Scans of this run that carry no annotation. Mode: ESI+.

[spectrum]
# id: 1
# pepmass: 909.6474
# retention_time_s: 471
#ProductMz,I(rel) %
129.9873,6
337.0984,3
447.3494,3
541.3117,3
615.3714,3
615.4124,3
616.4142,4
717.5060,3
907.6169,4
909.6477,100

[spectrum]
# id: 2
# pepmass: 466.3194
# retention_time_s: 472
#ProductMz,I(rel) %
177.1272,12
261.2564,11
267.1584,12
332.7968,13
355.2967,10
364.9796,11
427.3064,13
463.3500,17
464.3505,11
466.3219,100

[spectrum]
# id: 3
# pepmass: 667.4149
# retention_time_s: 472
#ProductMz,I(rel) %
109.0865,8
165.0884,8
317.1684,9
599.4282,100
600.4312,47
601.4291,15
601.4673,12
621.4044,17
664.4642,15
665.4962,27

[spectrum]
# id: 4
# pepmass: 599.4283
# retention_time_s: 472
#ProductMz,I(rel) %
143.0346,12
203.0471,14
218.8901,13
277.1867,13
301.2011,12
494.0173,11
561.4167,13
581.4471,12
597.4221,35
599.4350,100

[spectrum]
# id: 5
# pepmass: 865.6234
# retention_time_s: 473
#ProductMz,I(rel) %
373.2049,2
453.2609,2
507.2723,2
623.0877,2
803.5787,2
851.1753,2
861.5917,2
863.5825,5
863.6748,2
865.6221,100

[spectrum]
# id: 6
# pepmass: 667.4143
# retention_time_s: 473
#ProductMz,I(rel) %
599.4272,100
599.5067,10
600.4288,38
601.4328,15
621.4068,18
622.4019,7
664.4547,11
664.5080,12
665.4789,30
665.5225,22

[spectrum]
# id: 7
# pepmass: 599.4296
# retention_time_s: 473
#ProductMz,I(rel) %
72.1007,15
111.0414,15
225.1329,17
249.1104,18
299.1548,23
345.2109,23
499.3983,24
542.2794,17
597.4268,84
599.4323,100

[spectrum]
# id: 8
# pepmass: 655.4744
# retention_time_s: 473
#ProductMz,I(rel) %
119.0231,19
245.1373,18
305.1653,20
315.1512,27
317.1801,23
397.2120,20
589.3990,21
601.4828,20
653.5220,26
655.4701,100

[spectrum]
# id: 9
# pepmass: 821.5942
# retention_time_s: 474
#ProductMz,I(rel) %
349.1905,2
366.1504,2
436.3140,2
483.3736,2
564.3319,2
817.5508,2
818.5457,2
819.4036,2
819.5681,3
821.5920,100

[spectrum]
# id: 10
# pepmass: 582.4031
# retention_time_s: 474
#ProductMz,I(rel) %
226.9473,2
267.1582,1
355.1802,2
443.3073,2
515.3644,1
545.3624,1
579.3591,1
579.4310,4
580.4316,3
582.4033,100

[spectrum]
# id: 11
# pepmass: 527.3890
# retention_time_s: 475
#ProductMz,I(rel) %
142.9370,8
188.9822,10
189.0807,8
270.1404,9
301.1710,8
469.3845,16
523.7141,9
524.3605,13
525.3525,9
527.3887,100

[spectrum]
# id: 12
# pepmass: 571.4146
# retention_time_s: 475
#ProductMz,I(rel) %
202.1306,16
317.1723,55
319.1758,15
490.6772,17
501.3111,17
513.4066,14
569.3347,23
569.4056,19
569.8771,16
571.4102,100

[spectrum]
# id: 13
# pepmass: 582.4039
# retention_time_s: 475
#ProductMz,I(rel) %
321.2291,1
443.3137,1
444.3090,1
445.2966,1
459.3134,1
476.7789,1
517.3823,1
579.4203,1
580.4260,1
582.4035,100

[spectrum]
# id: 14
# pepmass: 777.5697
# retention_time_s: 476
#ProductMz,I(rel) %
259.2066,1
319.1873,2
365.1328,3
379.3144,2
447.3236,2
557.9073,1
575.3734,2
760.5742,2
775.5486,3
777.5684,100

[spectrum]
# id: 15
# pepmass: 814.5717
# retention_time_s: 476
#ProductMz,I(rel) %
349.1947,5
365.1418,4
463.3453,5
499.3578,4
777.5478,4
811.5680,4
812.5320,6
812.5831,4
812.6348,5
814.5701,100

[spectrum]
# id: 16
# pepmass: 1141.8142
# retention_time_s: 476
#ProductMz,I(rel) %
99.8790,3
207.1085,3
226.9517,3
276.1580,3
287.1672,3
401.9418,4
455.3133,3
706.9232,3
1139.7848,4
1141.8170,100

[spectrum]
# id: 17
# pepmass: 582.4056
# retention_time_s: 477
#ProductMz,I(rel) %
581.4019,1
581.8988,1
582.4058,100
582.5928,1
582.7147,1

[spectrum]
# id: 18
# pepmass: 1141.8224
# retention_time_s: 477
#ProductMz,I(rel) %
226.9483,4
265.9668,3
275.0994,3
335.1638,5
362.9207,4
389.1617,3
430.9045,4
615.4147,3
691.4568,3
1141.8219,100

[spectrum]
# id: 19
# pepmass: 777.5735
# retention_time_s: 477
#ProductMz,I(rel) %
295.1145,10
501.2857,12
589.4073,12
609.4454,11
684.4834,11
773.5306,18
774.5209,17
774.5605,17
775.5371,18
777.5720,100

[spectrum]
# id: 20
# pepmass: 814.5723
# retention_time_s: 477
#ProductMz,I(rel) %
365.1403,4
419.2404,4
513.3717,3
582.9031,3
808.2904,3
811.0743,4
811.5592,5
811.6680,3
812.5896,7
814.5719,100

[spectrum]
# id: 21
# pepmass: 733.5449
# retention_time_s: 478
#ProductMz,I(rel) %
335.1718,4
353.1913,4
365.1302,4
407.2621,4
475.3086,4
665.5080,4
729.5274,6
730.5433,4
731.5383,7
733.5437,100

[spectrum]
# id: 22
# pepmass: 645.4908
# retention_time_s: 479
#ProductMz,I(rel) %
287.1268,1
379.2640,2
443.3113,3
495.4242,1
595.6443,2
625.0892,1
631.4258,1
643.4119,2
643.4751,9
645.4913,100

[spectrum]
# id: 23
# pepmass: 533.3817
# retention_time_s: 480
#ProductMz,I(rel) %
141.9024,7
195.1109,7
249.0977,7
295.1920,7
420.7181,6
441.9063,7
493.3533,6
501.3462,8
531.3913,9
533.3811,100

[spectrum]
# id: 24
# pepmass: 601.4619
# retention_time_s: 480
#ProductMz,I(rel) %
124.0960,2
158.9633,2
226.9526,3
265.9702,2
285.8646,2
345.2060,5
346.2045,2
533.3759,3
599.4413,5
601.4655,100

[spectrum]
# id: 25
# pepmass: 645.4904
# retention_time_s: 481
#ProductMz,I(rel) %
130.0539,3
229.1217,3
317.1651,4
349.1786,3
391.2049,3
445.3061,3
461.3114,3
642.4596,4
643.4680,9
645.4915,100

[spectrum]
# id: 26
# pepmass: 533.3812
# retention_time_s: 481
#ProductMz,I(rel) %
123.0792,6
157.9971,7
171.1083,6
273.1462,6
276.7898,6
277.1396,6
307.1630,6
449.2879,12
531.3869,19
533.3824,100

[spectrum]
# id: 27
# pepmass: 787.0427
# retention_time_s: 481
#ProductMz,I(rel) %
184.0732,12
226.9516,17
362.9220,14
365.1270,14
365.1517,12
561.4219,15
783.5422,14
784.5559,14
785.5355,48
787.0407,100

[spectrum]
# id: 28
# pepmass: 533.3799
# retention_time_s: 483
#ProductMz,I(rel) %
249.1069,7
275.1276,6
313.2834,5
337.1996,6
421.2262,4
430.2980,4
449.2891,9
474.1275,4
531.8530,5
533.3776,100

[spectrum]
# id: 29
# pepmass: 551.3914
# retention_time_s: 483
#ProductMz,I(rel) %
169.0457,14
239.1297,24
252.1374,17
254.2384,15
335.2229,16
352.2692,14
485.2943,14
508.0044,14
549.4116,44
551.3854,100

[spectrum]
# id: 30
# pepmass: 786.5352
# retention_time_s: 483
#ProductMz,I(rel) %
286.7987,6
365.1309,13
532.3205,6
773.5610,6
783.5085,8
783.5499,12
784.4406,7
784.5487,10
784.6005,10
786.5347,100

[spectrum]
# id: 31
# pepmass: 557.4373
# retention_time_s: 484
#ProductMz,I(rel) %
119.0920,2
125.0966,2
157.0954,2
203.7789,2
247.1111,2
319.2015,4
459.3418,2
532.0460,2
555.4173,7
557.4363,100

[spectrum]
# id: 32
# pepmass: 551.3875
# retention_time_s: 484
#ProductMz,I(rel) %
139.0713,21
239.1582,17
283.1368,21
295.1407,24
351.0578,18
415.2759,20
416.2817,29
507.3241,22
549.3945,34
551.3854,100

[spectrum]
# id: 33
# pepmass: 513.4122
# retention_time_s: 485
#ProductMz,I(rel) %
169.0102,4
244.9471,3
301.2027,3
341.3686,3
443.3154,6
444.3087,6
449.5467,3
474.4412,4
511.3920,12
513.4110,100

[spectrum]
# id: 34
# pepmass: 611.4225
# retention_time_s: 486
#ProductMz,I(rel) %
217.0785,2
358.1997,2
411.3729,2
608.4625,4
608.7503,9
609.0866,7
609.4294,8
609.5133,2
609.7576,2
611.4226,100

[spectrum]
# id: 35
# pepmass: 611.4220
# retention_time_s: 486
#ProductMz,I(rel) %
357.2003,1
359.1840,1
608.4249,1
608.4423,1
608.7480,4
609.0837,5
609.4199,5
609.5076,1
609.7546,2
611.4232,100

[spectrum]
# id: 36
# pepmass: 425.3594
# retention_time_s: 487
#ProductMz,I(rel) %
129.0745,4
133.0985,10
171.1129,4
173.1331,4
191.1806,4
211.1434,5
351.3151,4
400.7138,4
411.3604,6
425.3596,100

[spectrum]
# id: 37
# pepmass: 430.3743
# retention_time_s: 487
#ProductMz,I(rel) %
105.0688,74
119.0858,66
133.0962,67
144.0992,47
147.1177,96
157.1007,87
175.1098,88
411.3608,100
412.3618,67
430.3735,79

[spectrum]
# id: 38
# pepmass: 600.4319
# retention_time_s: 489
#ProductMz,I(rel) %
115.1101,47
173.1552,96
231.1929,46
317.1696,100
345.2060,63
371.2353,61
429.2853,57
487.3226,68
597.4374,61
598.4362,52

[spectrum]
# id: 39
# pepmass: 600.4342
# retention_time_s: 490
#ProductMz,I(rel) %
115.0755,39
173.1519,91
231.1993,55
317.1695,92
330.2317,41
345.2010,100
346.2049,44
369.2573,40
597.4246,58
600.4349,50

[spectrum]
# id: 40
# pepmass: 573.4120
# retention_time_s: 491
#ProductMz,I(rel) %
160.1311,4
315.1594,4
317.0018,4
317.1711,100
318.1774,23
319.1800,10
571.3925,5
571.4598,9
573.4110,21

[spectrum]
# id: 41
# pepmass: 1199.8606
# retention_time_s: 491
#ProductMz,I(rel) %
226.9512,22
273.1425,11
362.3212,10
394.1855,10
403.2547,10
430.9244,11
469.3574,12
559.1429,11
644.4116,10
1199.8567,100

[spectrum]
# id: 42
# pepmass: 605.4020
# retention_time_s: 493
#ProductMz,I(rel) %
158.9643,13
207.0625,13
225.0739,40
243.1759,13
265.9597,14
537.3957,29
545.3881,12
602.4523,15
603.4172,35
605.4059,100

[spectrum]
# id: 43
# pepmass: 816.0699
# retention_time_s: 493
#ProductMz,I(rel) %
812.5419,4
813.5311,5
813.5832,10
814.5692,100
816.0684,32

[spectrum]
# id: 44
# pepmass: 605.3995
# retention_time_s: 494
#ProductMz,I(rel) %
129.9896,28
225.0738,47
226.9504,30
265.9662,39
319.1434,28
537.3956,64
538.3995,51
539.3953,30
602.4431,67
603.4240,100

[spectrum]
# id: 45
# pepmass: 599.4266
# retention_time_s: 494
#ProductMz,I(rel) %
226.9576,16
317.1720,73
319.1905,19
343.2169,17
343.2482,14
596.3976,100
596.4739,14
596.9002,62
597.4182,37
599.4337,96

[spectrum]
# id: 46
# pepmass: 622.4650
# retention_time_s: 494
#ProductMz,I(rel) %
158.1142,12
226.9484,16
242.9467,12
335.1832,13
336.1768,16
346.2574,11
619.4933,32
620.4377,20
620.4910,40
622.4639,100

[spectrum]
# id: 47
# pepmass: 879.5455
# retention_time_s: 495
#ProductMz,I(rel) %
129.9920,12
226.9539,15
294.9429,12
349.1468,13
365.1342,100
366.1391,54
537.3903,51
538.3894,14
597.3875,11
877.6112,18

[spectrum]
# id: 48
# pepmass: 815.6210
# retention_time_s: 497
#ProductMz,I(rel) %
303.1120,64
349.2834,66
525.3849,64
561.3284,63
561.3997,66
564.3571,61
700.4970,66
811.8742,60
812.5424,89
813.5677,100

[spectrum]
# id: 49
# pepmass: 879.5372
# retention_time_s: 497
#ProductMz,I(rel) %
158.9619,9
197.9780,7
226.9502,11
365.1346,100
366.1383,16
537.3962,13
538.3950,9
809.6227,8
876.6149,9
877.6295,11

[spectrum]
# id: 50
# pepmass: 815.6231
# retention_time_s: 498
#ProductMz,I(rel) %
226.9443,100
288.0562,60
393.2251,62
532.3572,61
537.3925,80
560.4251,57
712.9335,70
813.5312,84
813.5817,87
813.7391,61

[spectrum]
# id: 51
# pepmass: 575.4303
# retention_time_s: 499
#ProductMz,I(rel) %
179.0856,13
218.1227,12
293.1768,17
294.1812,17
317.1692,17
319.1896,100
320.1859,14
573.4065,21
573.4672,21
575.4233,89

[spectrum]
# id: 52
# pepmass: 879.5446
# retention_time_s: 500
#ProductMz,I(rel) %
129.9856,15
226.9554,15
265.9576,15
365.1352,100
366.1367,27
537.3990,45
738.4713,15
875.5868,15
876.5933,14
877.6346,17

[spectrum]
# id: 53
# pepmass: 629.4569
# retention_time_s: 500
#ProductMz,I(rel) %
173.1521,64
185.1354,38
311.2183,41
333.1590,33
345.1976,42
625.9124,46
626.4408,51
626.9343,34
627.4656,51
629.4508,100

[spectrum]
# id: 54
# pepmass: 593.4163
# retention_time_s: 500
#ProductMz,I(rel) %
207.1397,24
211.0878,27
399.3423,21
515.8616,23
570.0572,22
590.3978,26
591.3983,32
591.4318,52
591.4761,24
593.4130,100

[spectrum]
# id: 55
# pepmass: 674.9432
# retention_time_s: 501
#ProductMz,I(rel) %
265.9621,10
337.1042,11
391.2466,10
537.3962,17
605.4469,9
640.4457,100
640.9465,95
641.4471,48
641.9490,8
672.5015,13

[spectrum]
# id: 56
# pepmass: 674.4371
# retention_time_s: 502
#ProductMz,I(rel) %
417.2307,8
639.9346,12
640.4432,100
640.9462,93
641.4459,54
641.9510,10
671.4523,13
671.5098,21
672.4526,10
672.5052,24

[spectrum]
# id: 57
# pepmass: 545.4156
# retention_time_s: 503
#ProductMz,I(rel) %
105.0637,10
179.1465,9
259.1292,9
261.1443,100
262.1474,12
263.1556,17
275.2065,9
475.3417,9
485.3698,9
545.4119,56

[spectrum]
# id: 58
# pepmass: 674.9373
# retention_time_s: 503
#ProductMz,I(rel) %
158.9623,11
226.9512,20
337.1058,18
417.2273,11
640.4444,100
640.9465,53
641.4465,40
641.9332,9
671.4980,16
672.4865,27

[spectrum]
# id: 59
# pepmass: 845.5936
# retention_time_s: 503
#ProductMz,I(rel) %
607.0190,19
775.5898,20
815.0721,19
823.2473,20
841.6884,24
842.5846,25
842.6555,21
843.5893,87
844.0861,61
845.5911,100

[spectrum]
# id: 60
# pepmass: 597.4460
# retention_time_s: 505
#ProductMz,I(rel) %
123.0748,17
139.0742,17
166.0840,18
217.0858,17
226.9477,22
367.3468,21
483.3255,22
595.4564,23
595.4883,54
597.4445,100

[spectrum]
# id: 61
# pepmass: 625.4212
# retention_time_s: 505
#ProductMz,I(rel) %
115.1135,33
216.9207,32
226.9544,44
355.1471,22
485.3794,27
569.7262,24
622.4834,49
623.4760,85
623.5416,23
625.4183,100

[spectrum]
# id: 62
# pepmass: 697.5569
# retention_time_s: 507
#ProductMz,I(rel) %
147.0750,13
158.9662,24
259.2166,14
311.2923,33
312.3048,14
443.2707,18
445.2676,17
636.0756,14
695.5261,24
697.5622,100

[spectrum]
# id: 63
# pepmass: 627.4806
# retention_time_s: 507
#ProductMz,I(rel) %
173.1508,23
219.0781,20
343.1964,22
347.2172,17
371.2419,28
585.4186,20
624.4341,29
624.6411,17
625.4305,50
627.4773,100

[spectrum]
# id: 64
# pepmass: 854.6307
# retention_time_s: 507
#ProductMz,I(rel) %
226.9509,21
249.1382,18
339.2738,14
359.2352,14
429.2689,15
430.9116,15
485.3529,15
510.4427,14
601.3499,18
854.6297,100

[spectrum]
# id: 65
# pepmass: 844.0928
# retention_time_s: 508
#ProductMz,I(rel) %
226.9491,21
240.2270,9
451.9698,10
566.8854,14
839.6289,9
841.5739,28
841.6453,10
841.6642,15
842.5914,26
844.0928,100

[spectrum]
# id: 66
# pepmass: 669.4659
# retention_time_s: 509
#ProductMz,I(rel) %
129.9860,9
226.9488,10
265.9608,15
385.2407,9
417.2196,11
417.2405,10
640.4594,8
667.4545,12
667.4688,13
669.4662,100

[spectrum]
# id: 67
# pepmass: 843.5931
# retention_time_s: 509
#ProductMz,I(rel) %
129.9922,5
158.9641,7
265.9612,10
824.2409,5
839.5487,6
840.6044,6
841.2528,6
841.6020,10
841.6821,6
843.5917,100

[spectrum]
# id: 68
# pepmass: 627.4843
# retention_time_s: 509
#ProductMz,I(rel) %
153.0868,16
226.9534,32
327.2340,18
345.2065,34
347.2230,15
371.2370,17
477.8220,16
624.6275,22
625.4478,57
627.4783,100

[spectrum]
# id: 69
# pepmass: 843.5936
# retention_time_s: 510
#ProductMz,I(rel) %
226.9503,11
265.9680,9
529.3781,10
784.8525,9
807.0497,8
839.5978,9
840.5986,9
841.5843,17
841.6355,20
843.5914,100

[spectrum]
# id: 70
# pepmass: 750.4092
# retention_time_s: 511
#ProductMz,I(rel) %
226.9534,12
613.4272,11
655.3096,15
669.9758,13
693.3464,22
709.3807,100
710.3821,29
711.3847,38
712.3895,20
747.5258,21

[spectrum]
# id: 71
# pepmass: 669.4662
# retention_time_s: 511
#ProductMz,I(rel) %
129.9882,1
265.9641,1
362.9335,1
411.2403,1
415.1976,1
623.4996,1
666.5177,1
667.4878,2
667.8213,1
669.4664,100

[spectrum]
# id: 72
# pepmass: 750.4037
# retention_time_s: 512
#ProductMz,I(rel) %
387.2107,11
632.4242,12
693.3558,43
694.3437,14
695.3442,13
709.3777,100
710.3857,61
711.3803,65
712.3821,32
713.3869,12

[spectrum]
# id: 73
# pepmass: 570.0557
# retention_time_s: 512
#ProductMz,I(rel) %
158.9648,20
226.9495,37
315.1542,23
362.9287,22
417.3354,20
532.2728,21
567.3984,28
567.4783,20
568.3953,32
570.0549,100

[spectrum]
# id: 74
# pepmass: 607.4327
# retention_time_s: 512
#ProductMz,I(rel) %
129.9882,13
158.9642,10
197.9729,8
226.9539,24
265.9646,23
305.1379,8
604.4626,15
605.4294,21
605.4705,11
607.4336,100

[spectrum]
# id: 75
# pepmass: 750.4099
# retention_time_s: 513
#ProductMz,I(rel) %
331.1487,11
387.2126,9
693.3525,13
694.3472,16
695.3514,12
709.3803,100
710.3834,58
711.3807,55
712.3835,21
748.5084,12

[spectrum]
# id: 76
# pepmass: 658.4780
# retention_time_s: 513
#ProductMz,I(rel) %
173.1514,24
317.1733,64
346.0925,21
401.2282,100
402.2374,33
427.2849,26
654.9391,39
655.5012,38
656.6317,22
658.4819,58

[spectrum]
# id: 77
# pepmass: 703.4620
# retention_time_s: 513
#ProductMz,I(rel) %
226.9509,35
362.9270,26
607.4020,10
663.4595,17
669.4680,100
669.9680,96
670.4717,34
670.9654,13
701.4136,11
701.4974,31

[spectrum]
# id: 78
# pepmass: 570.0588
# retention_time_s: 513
#ProductMz,I(rel) %
226.9584,15
261.1608,9
283.2925,13
352.4283,9
365.1479,10
417.3326,12
477.3710,11
567.4181,15
567.7592,9
570.0583,100

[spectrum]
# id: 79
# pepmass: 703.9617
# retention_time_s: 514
#ProductMz,I(rel) %
226.9520,17
365.1325,9
430.9164,7
551.3283,7
663.4493,11
669.4688,100
669.9702,62
670.4706,25
670.9697,9
701.5004,10

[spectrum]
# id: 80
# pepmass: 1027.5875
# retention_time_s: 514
#ProductMz,I(rel) %
226.9498,5
362.2400,4
365.1372,100
365.2218,4
366.1413,21
685.4359,13
686.4401,7

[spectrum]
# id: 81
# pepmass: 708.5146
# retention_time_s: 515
#ProductMz,I(rel) %
327.0799,59
365.1330,33
383.1399,40
439.2049,86
495.2655,100
551.3310,96
607.3917,48
663.4539,40
705.4868,34
706.1686,38

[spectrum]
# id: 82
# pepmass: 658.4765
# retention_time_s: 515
#ProductMz,I(rel) %
115.1132,35
173.1541,42
214.1568,44
401.2287,100
402.2355,33
495.2759,36
654.9478,97
655.4855,33
656.9570,33
658.4839,49

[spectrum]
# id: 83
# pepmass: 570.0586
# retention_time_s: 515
#ProductMz,I(rel) %
90.9789,10
158.9650,36
226.9538,55
294.9378,19
299.1379,12
357.2833,10
502.1220,13
561.3988,13
567.4265,11
570.0570,100

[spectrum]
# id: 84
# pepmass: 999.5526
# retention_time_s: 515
#ProductMz,I(rel) %
226.9540,10
334.2092,5
335.1821,9
337.1054,100
338.1095,29
339.1098,5
685.4363,27
686.4404,17
743.4559,5
997.1560,5

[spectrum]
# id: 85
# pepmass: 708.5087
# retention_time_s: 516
#ProductMz,I(rel) %
327.0763,29
365.1353,27
383.1405,28
439.2045,45
440.2060,24
495.2657,100
496.2589,38
607.3932,35
608.3953,26
663.4464,39

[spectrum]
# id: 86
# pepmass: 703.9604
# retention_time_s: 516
#ProductMz,I(rel) %
226.9546,16
362.9272,11
366.1376,11
607.3920,16
663.4507,20
669.4654,100
669.9673,82
670.4645,32
670.9688,13
701.4888,24

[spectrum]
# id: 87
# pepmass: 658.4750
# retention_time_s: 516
#ProductMz,I(rel) %
173.1553,41
214.1600,31
247.1957,32
401.2291,100
495.2578,44
551.3381,30
607.3906,41
654.9495,57
655.4628,29
658.4702,53

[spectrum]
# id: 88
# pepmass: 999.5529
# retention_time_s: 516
#ProductMz,I(rel) %
226.9547,7
317.2031,5
333.2003,5
335.1846,7
335.2117,5
336.1832,8
337.1034,100
338.1055,24
685.4336,25
686.4327,17

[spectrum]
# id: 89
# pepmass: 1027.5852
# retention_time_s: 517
#ProductMz,I(rel) %
226.9515,9
365.1359,100
366.1393,27
367.1436,4
685.4337,11

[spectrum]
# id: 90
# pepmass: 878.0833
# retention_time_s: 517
#ProductMz,I(rel) %
217.1058,28
226.9508,22
605.9089,22
843.5890,100
844.0887,55
844.5980,63
845.0967,25
874.6000,34
875.5688,25
876.1627,25

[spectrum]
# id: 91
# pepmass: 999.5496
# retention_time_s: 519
#ProductMz,I(rel) %
158.9694,12
226.9524,13
265.9581,11
335.1848,9
337.1044,100
337.1952,10
338.1086,10
685.4372,35
686.4399,10
995.7509,10

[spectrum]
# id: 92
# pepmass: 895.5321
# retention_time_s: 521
#ProductMz,I(rel) %
158.9621,34
226.9530,59
313.1834,100
314.1857,22
365.1296,42
366.1348,22
553.3898,47
554.3885,22
615.4257,42
764.5504,24

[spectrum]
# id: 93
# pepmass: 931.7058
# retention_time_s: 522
#ProductMz,I(rel) %
129.9902,17
226.9481,17
317.1761,15
338.0964,15
461.2639,17
905.6262,14
927.6708,34
928.6598,16
929.6821,36
931.7123,100

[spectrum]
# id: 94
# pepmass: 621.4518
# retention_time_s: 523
#ProductMz,I(rel) %
149.0202,13
211.0946,20
279.1505,13
308.1886,12
313.1797,20
315.2029,13
538.3325,13
618.9404,15
619.4539,50
621.4526,100

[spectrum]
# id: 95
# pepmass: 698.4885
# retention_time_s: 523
#ProductMz,I(rel) %
158.9648,11
226.9518,42
362.9141,9
373.1898,7
417.2159,10
476.2023,7
695.4680,9
696.4801,9
696.9700,10
698.4852,100

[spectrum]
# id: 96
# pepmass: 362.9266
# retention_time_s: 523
#ProductMz,I(rel) %
146.0542,30
158.9628,100
207.1431,30
226.9534,64
228.9572,33
241.1870,32
254.1131,30
361.1894,34
361.2382,39
361.3461,37

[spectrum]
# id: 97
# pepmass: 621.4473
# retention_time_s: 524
#ProductMz,I(rel) %
142.9404,6
149.0198,5
158.9642,9
211.0960,11
339.6694,5
357.6877,5
433.3378,11
606.4514,6
619.4561,18
621.4460,100

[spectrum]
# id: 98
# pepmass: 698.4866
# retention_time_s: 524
#ProductMz,I(rel) %
226.9508,9
294.9319,3
362.9263,4
430.9153,4
694.4890,4
695.4643,4
695.5326,4
695.9720,4
696.5062,7
698.4847,100

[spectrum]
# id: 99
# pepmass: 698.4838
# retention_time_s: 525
#ProductMz,I(rel) %
226.9520,7
231.1933,1
294.9386,2
362.9284,3
430.9172,1
574.7089,1
695.4811,2
695.5334,2
696.4659,1
698.4844,100

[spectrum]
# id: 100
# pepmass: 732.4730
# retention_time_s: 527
#ProductMz,I(rel) %
226.9486,15
265.9596,12
475.3024,10
697.9797,11
698.4855,100
698.9898,63
699.4913,37
699.9948,11
700.4785,11
729.5256,10

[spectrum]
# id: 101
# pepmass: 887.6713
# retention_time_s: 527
#ProductMz,I(rel) %
158.9692,7
226.9535,12
265.9644,8
725.4843,8
729.5215,8
883.6271,8
883.6789,9
885.6211,12
885.6460,11
887.6730,100

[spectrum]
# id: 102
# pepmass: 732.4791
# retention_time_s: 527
#ProductMz,I(rel) %
226.9509,25
698.4827,100
698.9877,94
699.4835,35
699.9948,17
700.4738,13
700.5093,15
728.8188,12
729.4783,12
730.5115,18

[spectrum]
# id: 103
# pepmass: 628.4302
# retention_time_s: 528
#ProductMz,I(rel) %
221.2223,7
226.9542,7
319.1864,8
345.1975,9
371.2271,10
570.2878,8
625.4078,10
625.4526,15
625.9117,10
628.4329,100

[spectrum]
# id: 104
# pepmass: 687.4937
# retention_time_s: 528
#ProductMz,I(rel) %
173.1538,25
401.2242,30
683.4624,21
683.9603,28
684.4729,30
685.4324,100
685.4956,80
685.5860,20
685.9849,20
687.4882,52

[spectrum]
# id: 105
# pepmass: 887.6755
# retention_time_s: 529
#ProductMz,I(rel) %
226.9529,10
337.1066,9
617.3898,8
629.3846,8
686.4763,9
747.5101,14
835.5782,9
884.6725,9
885.6531,22
887.6734,100

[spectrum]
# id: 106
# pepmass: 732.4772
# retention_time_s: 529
#ProductMz,I(rel) %
226.9518,13
294.9376,9
697.4700,8
698.4831,100
698.9851,74
699.4842,37
699.9863,32
728.5800,8
729.5244,9
730.5327,18

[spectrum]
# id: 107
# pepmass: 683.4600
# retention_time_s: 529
#ProductMz,I(rel) %
115.1179,32
174.1510,31
185.1358,44
303.0486,29
366.1351,32
399.2126,29
617.4108,35
681.4619,34
681.5325,36
683.4658,100

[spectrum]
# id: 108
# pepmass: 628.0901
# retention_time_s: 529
#ProductMz,I(rel) %
265.9622,16
346.2020,12
430.3636,11
486.3327,10
503.2821,11
537.0377,12
609.1012,9
625.4088,16
625.4500,10
628.0928,100

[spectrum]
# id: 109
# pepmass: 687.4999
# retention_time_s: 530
#ProductMz,I(rel) %
117.0934,19
173.1529,23
185.1357,25
226.9655,28
667.1291,23
684.4647,24
685.4318,100
685.4946,37
685.9958,30
687.5091,42

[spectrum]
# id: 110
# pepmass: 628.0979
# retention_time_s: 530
#ProductMz,I(rel) %
226.9476,13
247.2490,9
317.1608,9
343.2261,11
519.3948,10
624.9241,9
625.4333,18
625.4852,18
625.6323,9
628.0994,100

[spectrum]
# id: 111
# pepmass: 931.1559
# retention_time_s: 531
#ProductMz,I(rel) %
226.9503,29
294.9352,17
362.9249,23
430.9083,20
927.6608,19
927.6942,27
928.1482,25
928.6371,19
928.7050,25
931.1571,100

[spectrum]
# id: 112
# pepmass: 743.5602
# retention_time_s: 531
#ProductMz,I(rel) %
129.9877,34
158.9628,17
226.9495,33
265.9631,15
319.1931,19
349.1494,18
739.5510,21
741.5275,15
741.5727,31
743.5610,100

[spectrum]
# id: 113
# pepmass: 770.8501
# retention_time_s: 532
#ProductMz,I(rel) %
129.9900,24
158.9629,21
226.9504,100
265.9620,28
362.9237,35
430.9128,45
498.8988,20
566.8810,21
767.5864,35
768.5735,23

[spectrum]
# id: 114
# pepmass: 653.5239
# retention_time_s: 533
#ProductMz,I(rel) %
226.9510,35
337.1060,33
338.1146,32
399.2191,26
628.0981,38
628.4230,71
650.5210,55
651.5012,38
651.5201,32
653.5241,100

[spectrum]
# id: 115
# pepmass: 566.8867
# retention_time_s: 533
#ProductMz,I(rel) %
55.0855,15
158.9630,51
184.9852,15
226.9511,100
228.9649,15
265.9570,15
362.9247,22
429.7307,15
563.4492,21
564.4230,18

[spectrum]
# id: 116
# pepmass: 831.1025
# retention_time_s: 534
#ProductMz,I(rel) %
226.9547,28
265.9612,23
301.1768,27
634.8997,26
827.5532,31
827.6225,22
828.5923,19
828.6586,21
829.5960,36
831.1119,100

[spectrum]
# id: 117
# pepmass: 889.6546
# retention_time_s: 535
#ProductMz,I(rel) %
226.9550,70
233.0752,30
351.0486,26
747.5305,30
748.0304,26
845.0903,32
859.6364,25
887.6480,27
887.6886,53
889.6583,100

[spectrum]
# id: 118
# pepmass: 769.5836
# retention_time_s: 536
#ProductMz,I(rel) %
129.9862,25
226.9513,100
265.9636,22
362.9265,44
430.9126,29
498.8970,24
597.4528,21
767.5439,38
768.0256,23
769.5763,82

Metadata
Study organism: Homo sapiens
Mass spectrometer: maXis
Preparation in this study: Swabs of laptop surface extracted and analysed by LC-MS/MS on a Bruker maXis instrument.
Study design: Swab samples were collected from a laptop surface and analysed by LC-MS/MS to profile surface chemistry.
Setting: laptop surface
Material: laptop surface swab
Title: laptop v3
Repository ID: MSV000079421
